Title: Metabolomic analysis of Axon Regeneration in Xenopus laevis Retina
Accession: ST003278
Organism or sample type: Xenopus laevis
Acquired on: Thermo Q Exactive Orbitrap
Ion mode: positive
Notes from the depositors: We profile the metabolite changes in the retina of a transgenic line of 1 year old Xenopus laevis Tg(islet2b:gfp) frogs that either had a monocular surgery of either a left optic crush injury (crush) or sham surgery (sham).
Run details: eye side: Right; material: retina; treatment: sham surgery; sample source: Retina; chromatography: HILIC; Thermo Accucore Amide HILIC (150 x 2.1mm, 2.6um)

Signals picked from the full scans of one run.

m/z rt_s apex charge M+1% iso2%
658.5081 61 1.8e5 - - -
291.2154 61 1.8e5 - - -
159.1124 61 1.8e5 - - -
373.2185 61 1.8e5 - - -
347.1666 61 1.8e5 - - -
424.3619 61 1.7e5 - - -
638.4010 61 1.7e5 - - -
334.2860 61 1.7e5 - - -
181.1694 61 1.7e5 - - -
347.1297 61 1.7e5 - - -
595.3786 61 1.7e5 - - -
286.3096 61 1.7e5 - - -
682.4270 61 1.7e5 - - -
125.1072 67 6.6e5 - - -
284.3236 67 3.0e5 - - -
146.1172 77 1.4e6 - - -
88.1125 77 1.1e6 - - -
113.1074 77 7.8e5 - - -
87.1002 77 3.3e5 - - -
132.1017 77 2.7e5 - - -
95.0607 77 1.7e5 - - -
116.1070 77 1.6e5 - - -
167.1539 78 1.0e6 - - -
324.1501 78 8.8e5 1 20 -
284.2058 78 6.4e5 1 13 -
328.2319 78 6.3e5 - - -
472.3617 78 3.4e5 - - -
118.1226 78 3.0e5 - - -
308.2421 78 2.8e5 - - -
516.3878 78 2.4e5 - - -
296.2422 78 2.3e5 - - -
416.2840 78 2.1e5 - - -
284.3383 78 1.9e5 - - -
560.4142 78 1.8e5 - - -
550.3488 78 1.7e5 1 39 -
631.2989 78 1.6e5 - - -
119.1178 78 1.5e5 - - -
155.1442 82 1.9e6 - - -
300.2010 82 1.9e6 1 11 -
532.3829 82 1.8e6 1 30 -
